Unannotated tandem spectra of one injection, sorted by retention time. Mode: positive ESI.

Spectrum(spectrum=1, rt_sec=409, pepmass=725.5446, msms=[(146.981,19),(184.073,100),(266.282,13),(361.272,21),(542.490,44),(543.487,15),(544.506,14),(666.491,19),(668.489,13),(725.552,11)])

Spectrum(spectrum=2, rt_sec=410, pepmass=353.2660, msms=[(125.002,14),(137.137,3),(139.094,3),(184.076,100),(185.083,11),(264.228,8),(264.267,29),(265.273,6),(295.161,4),(336.291,4)])

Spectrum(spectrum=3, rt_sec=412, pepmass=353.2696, msms=[(95.091,5),(104.111,5),(124.998,6),(149.141,3),(184.019,3),(184.076,100),(185.080,10),(236.244,5),(264.266,24),(266.277,6)])

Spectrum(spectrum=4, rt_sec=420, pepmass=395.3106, msms=[(125.001,4),(147.121,4),(169.104,4),(179.085,3),(184.073,22),(197.109,3),(198.969,5),(236.233,4),(264.269,13),(395.312,100)])

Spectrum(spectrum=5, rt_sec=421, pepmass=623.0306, msms=[(351.959,13),(393.968,25),(413.972,16),(415.976,15),(455.990,21),(475.988,17),(477.985,35),(540.003,100),(558.011,19),(623.033,75)])

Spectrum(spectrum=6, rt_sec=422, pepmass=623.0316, msms=[(331.955,13),(393.971,21),(413.972,14),(455.984,22),(475.996,22),(477.992,37),(540.002,88),(541.010,12),(558.017,32),(623.031,100)])

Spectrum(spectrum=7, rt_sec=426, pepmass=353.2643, msms=[(104.107,4),(125.002,9),(179.116,4),(184.073,100),(185.078,11),(264.267,29),(315.251,5),(353.263,9)])

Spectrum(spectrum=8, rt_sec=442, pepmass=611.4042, msms=[(184.079,4),(200.950,3),(222.107,4),(283.090,4),(301.119,80),(302.126,13),(303.116,7),(481.355,9),(609.353,4),(611.405,100)])

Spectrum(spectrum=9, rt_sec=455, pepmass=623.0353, msms=[(331.956,16),(393.973,28),(413.977,17),(415.970,25),(455.995,20),(475.997,31),(477.983,35),(540.004,100),(558.017,41),(623.037,97)])

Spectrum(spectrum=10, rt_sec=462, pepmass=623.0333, msms=[(393.970,12),(413.974,14),(415.970,10),(455.984,15),(475.992,16),(477.983,32),(540.000,80),(541.001,10),(558.024,17),(623.032,100)])

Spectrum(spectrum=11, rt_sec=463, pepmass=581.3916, msms=[(95.097,3),(171.087,2),(274.077,3),(451.338,4),(452.315,4),(507.311,4),(563.398,6),(578.280,8),(579.298,4),(581.393,100)])

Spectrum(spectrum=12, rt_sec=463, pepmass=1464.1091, msms=[(184.075,100),(185.080,8),(706.546,7),(732.447,8),(732.550,78),(733.557,30),(734.544,12),(754.534,5),(830.582,5),(1464.116,30)])

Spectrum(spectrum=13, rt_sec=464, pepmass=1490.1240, msms=[(184.074,100),(185.079,11),(732.555,53),(733.559,26),(754.529,29),(755.540,11),(758.570,43),(759.573,21),(760.568,9),(1490.132,35)])

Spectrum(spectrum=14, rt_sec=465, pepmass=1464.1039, msms=[(184.075,100),(185.078,8),(706.535,6),(732.553,81),(733.558,36),(734.569,7),(746.575,5),(754.551,5),(830.566,4),(1464.110,24)])

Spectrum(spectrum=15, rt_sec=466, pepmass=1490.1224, msms=[(184.075,100),(732.555,63),(733.558,24),(754.537,32),(755.546,16),(758.567,50),(759.510,9),(759.578,23),(760.585,9),(1490.128,40)])

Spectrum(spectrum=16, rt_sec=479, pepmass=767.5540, msms=[(146.983,13),(184.074,100),(185.074,6),(625.515,5),(627.538,4),(695.466,6),(711.491,11),(721.485,5),(754.535,9),(755.542,6)])

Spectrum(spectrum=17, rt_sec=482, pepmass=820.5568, msms=[(146.983,30),(184.074,100),(185.078,7),(571.464,4),(635.478,4),(637.476,16),(638.475,8),(754.535,7),(761.476,10),(762.480,5)])

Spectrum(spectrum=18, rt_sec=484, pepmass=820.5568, msms=[(146.983,23),(184.075,100),(185.077,8),(571.467,4),(635.494,6),(637.477,12),(638.493,6),(754.536,6),(761.470,6),(820.555,4)])

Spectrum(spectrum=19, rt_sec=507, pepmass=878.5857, msms=[(146.983,100),(184.072,29),(605.548,26),(627.540,49),(628.530,26),(751.524,59),(752.531,30),(810.595,94),(811.594,65),(812.591,25)])

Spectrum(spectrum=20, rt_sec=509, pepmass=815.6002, msms=[(146.983,15),(184.074,100),(185.079,6),(628.533,5),(629.543,5),(752.529,10),(753.541,6),(811.602,17),(812.610,16),(813.614,7)])

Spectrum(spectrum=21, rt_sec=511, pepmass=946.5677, msms=[(146.983,60),(627.493,18),(627.533,17),(751.536,39),(808.523,11),(808.592,16),(810.597,100),(811.600,36),(812.481,17),(812.522,16)])

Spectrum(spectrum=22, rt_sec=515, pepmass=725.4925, msms=[(139.090,2),(146.984,3),(170.050,2),(171.056,4),(184.074,40),(185.075,3),(363.289,2),(542.498,2),(707.449,2),(725.488,100)])

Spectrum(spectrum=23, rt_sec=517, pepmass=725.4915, msms=[(125.003,6),(146.987,13),(184.076,95),(185.076,9),(542.484,3),(543.463,4),(666.480,4),(667.422,5),(667.465,6),(725.493,100)])

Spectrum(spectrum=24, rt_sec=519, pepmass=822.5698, msms=[(146.983,84),(184.073,100),(185.077,10),(619.564,9),(640.600,9),(641.482,8),(641.541,16),(643.467,25),(765.542,12),(767.457,12)])

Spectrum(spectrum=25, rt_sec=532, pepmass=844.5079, msms=[(146.984,100),(184.075,68),(593.437,36),(594.457,18),(661.511,34),(663.478,17),(717.438,22),(776.516,39),(777.528,18),(785.499,16)])

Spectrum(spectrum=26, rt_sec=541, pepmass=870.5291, msms=[(146.982,100),(619.468,75),(620.473,39),(743.459,52),(744.464,31),(752.520,16),(802.465,28),(802.529,89),(803.547,28),(810.603,25)])

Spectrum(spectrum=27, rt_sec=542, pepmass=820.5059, msms=[(146.984,64),(184.074,100),(569.451,18),(570.455,11),(641.537,10),(693.449,19),(694.455,10),(752.517,22),(753.518,11),(757.518,11)])

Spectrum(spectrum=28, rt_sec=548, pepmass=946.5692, msms=[(146.984,79),(184.063,14),(421.228,14),(605.569,21),(627.539,23),(628.548,18),(751.511,34),(752.528,28),(810.593,100),(811.589,31)])

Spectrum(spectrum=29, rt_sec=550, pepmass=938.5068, msms=[(146.984,55),(619.467,89),(620.468,32),(743.411,24),(743.465,40),(744.458,30),(802.540,100),(803.545,55),(804.539,19),(810.594,26)])

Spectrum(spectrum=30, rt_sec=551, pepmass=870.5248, msms=[(146.984,47),(597.487,12),(619.469,69),(620.469,29),(743.464,53),(744.464,24),(745.474,7),(802.535,100),(803.535,34),(804.552,15)])

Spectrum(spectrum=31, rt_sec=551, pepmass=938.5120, msms=[(146.983,42),(597.476,11),(619.470,77),(620.473,41),(743.461,59),(744.467,31),(802.532,100),(803.535,60),(804.553,18),(810.566,11)])

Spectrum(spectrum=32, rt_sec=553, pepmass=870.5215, msms=[(146.982,50),(597.488,11),(619.467,73),(620.470,36),(621.475,8),(743.459,60),(744.466,28),(802.533,100),(803.543,53),(804.549,14)])

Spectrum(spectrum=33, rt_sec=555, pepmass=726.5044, msms=[(146.983,23),(184.074,100),(521.458,7),(543.438,13),(544.446,6),(667.425,7),(726.502,7)])

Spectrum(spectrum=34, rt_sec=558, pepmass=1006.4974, msms=[(146.984,15),(619.470,20),(743.462,30),(744.470,17),(752.516,7),(802.537,100),(803.541,41),(804.554,10),(810.601,8),(870.509,10)])

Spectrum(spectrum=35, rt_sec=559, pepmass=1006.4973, msms=[(146.985,16),(619.464,38),(620.469,17),(743.397,10),(743.462,28),(744.472,18),(802.533,100),(803.541,50),(804.546,10),(810.602,10)])

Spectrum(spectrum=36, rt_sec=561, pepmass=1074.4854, msms=[(146.979,10),(619.466,22),(620.478,13),(743.450,34),(744.443,18),(802.535,100),(803.545,81),(804.545,21),(810.588,11),(870.510,10)])

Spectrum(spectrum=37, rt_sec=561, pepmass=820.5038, msms=[(146.984,99),(184.073,100),(547.473,11),(569.454,25),(619.469,15),(693.454,21),(752.518,29),(753.514,21),(754.533,11),(802.543,11)])

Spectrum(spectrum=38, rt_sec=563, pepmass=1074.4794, msms=[(146.986,21),(597.493,10),(619.465,26),(743.461,28),(744.453,17),(802.537,100),(803.541,47),(804.543,13),(810.546,9),(810.601,11)])

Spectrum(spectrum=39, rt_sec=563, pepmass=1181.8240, msms=[(184.073,67),(743.448,22),(752.530,20),(753.530,13),(780.547,24),(781.557,13),(802.453,16),(802.534,100),(803.525,48),(810.602,18)])

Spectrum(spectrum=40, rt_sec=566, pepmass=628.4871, msms=[(270.947,4),(560.327,5),(560.496,100),(561.393,6),(561.499,57),(562.483,9),(562.517,11)])

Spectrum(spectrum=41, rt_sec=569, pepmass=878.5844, msms=[(146.982,84),(627.536,45),(628.535,20),(629.551,18),(751.478,24),(751.522,37),(752.525,27),(810.602,100),(811.609,52),(812.604,15)])

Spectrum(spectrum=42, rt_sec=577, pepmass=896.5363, msms=[(146.982,100),(645.476,61),(646.486,47),(649.511,24),(769.432,25),(769.478,51),(828.550,85),(829.512,38),(829.552,26),(832.568,42)])

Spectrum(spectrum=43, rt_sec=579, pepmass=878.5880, msms=[(146.983,100),(158.964,29),(226.950,29),(605.561,22),(627.481,18),(627.534,29),(751.523,42),(752.521,18),(810.600,94),(811.594,38)])

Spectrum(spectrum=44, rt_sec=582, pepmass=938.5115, msms=[(146.985,43),(597.492,12),(619.474,69),(620.470,34),(743.464,62),(744.465,22),(745.470,12),(802.529,100),(803.541,51),(804.542,18)])

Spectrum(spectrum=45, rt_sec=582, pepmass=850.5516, msms=[(146.984,100),(184.072,60),(599.500,36),(723.491,30),(724.478,13),(780.576,14),(782.562,76),(783.564,25),(784.482,17),(784.561,13)])

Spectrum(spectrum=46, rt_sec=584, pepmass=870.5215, msms=[(146.984,50),(597.480,11),(598.494,9),(619.469,70),(620.470,35),(743.458,59),(744.467,31),(802.540,100),(803.539,44),(804.545,19)])

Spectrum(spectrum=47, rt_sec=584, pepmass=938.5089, msms=[(146.983,40),(619.470,59),(620.468,23),(743.382,10),(743.459,51),(744.470,29),(802.535,100),(803.540,52),(804.541,14),(810.597,11)])

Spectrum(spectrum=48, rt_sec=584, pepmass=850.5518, msms=[(146.983,100),(184.073,57),(577.497,18),(577.524,21),(599.484,44),(600.504,18),(723.493,34),(724.508,25),(782.565,77),(783.561,34)])

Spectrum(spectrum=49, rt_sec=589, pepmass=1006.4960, msms=[(146.979,17),(619.469,29),(620.474,14),(743.469,34),(744.434,8),(744.471,13),(802.537,100),(803.540,48),(804.511,9),(804.555,7)])

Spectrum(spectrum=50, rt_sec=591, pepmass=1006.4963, msms=[(146.983,41),(619.473,26),(620.472,25),(743.469,36),(744.468,18),(802.537,100),(803.547,59),(804.545,16),(810.595,10),(828.535,11)])

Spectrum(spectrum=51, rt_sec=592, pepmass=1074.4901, msms=[(146.986,21),(226.956,23),(619.459,22),(743.464,36),(744.456,18),(802.375,12),(802.542,100),(803.540,56),(810.596,13),(828.565,20)])

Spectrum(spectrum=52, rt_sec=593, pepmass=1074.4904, msms=[(146.982,22),(619.362,12),(619.471,24),(743.475,37),(744.459,18),(802.358,13),(802.534,100),(803.534,75),(810.574,16),(810.624,15)])

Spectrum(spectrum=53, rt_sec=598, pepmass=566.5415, msms=[(158.966,20),(224.234,16),(226.951,59),(236.237,100),(252.266,12),(254.239,15),(264.268,91),(265.265,9),(282.257,11),(283.281,9)])

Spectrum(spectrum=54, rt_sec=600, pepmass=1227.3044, msms=[(752.521,26),(782.566,22),(802.537,66),(803.544,20),(810.600,23),(828.557,25),(829.552,21),(1225.179,22),(1225.306,86),(1227.305,100)])

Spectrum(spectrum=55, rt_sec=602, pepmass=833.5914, msms=[(146.984,100),(184.074,28),(627.531,16),(646.486,36),(647.485,15),(649.514,83),(650.520,37),(773.513,37),(774.517,18),(833.582,18)])

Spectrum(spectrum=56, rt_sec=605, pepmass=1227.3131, msms=[(357.067,9),(743.471,9),(752.518,8),(782.574,14),(802.536,20),(803.537,10),(828.550,15),(829.560,8),(1225.306,68),(1227.311,100)])

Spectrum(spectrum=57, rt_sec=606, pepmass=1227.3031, msms=[(355.067,5),(782.518,5),(782.565,6),(802.536,16),(803.545,8),(810.598,10),(828.555,13),(829.558,6),(1225.314,61),(1227.302,100)])

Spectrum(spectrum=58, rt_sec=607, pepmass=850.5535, msms=[(146.984,100),(184.077,32),(599.497,46),(600.496,17),(723.492,51),(724.493,20),(782.568,80),(783.514,14),(783.566,39),(784.532,14)])

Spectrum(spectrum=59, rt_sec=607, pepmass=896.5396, msms=[(146.983,93),(645.479,79),(646.486,28),(649.513,24),(769.474,62),(770.486,28),(828.552,100),(829.558,40),(830.564,24),(832.588,31)])

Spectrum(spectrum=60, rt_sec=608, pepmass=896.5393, msms=[(146.983,59),(645.484,100),(646.451,28),(646.496,32),(649.509,26),(769.472,71),(770.471,20),(828.539,79),(829.546,41),(832.581,29)])

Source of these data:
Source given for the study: animalia
Instrument: maXis
Preparation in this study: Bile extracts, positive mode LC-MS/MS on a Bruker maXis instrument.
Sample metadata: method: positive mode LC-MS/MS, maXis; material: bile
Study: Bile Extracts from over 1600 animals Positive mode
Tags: Bile Acids, Animals, Bile Salts
Accession: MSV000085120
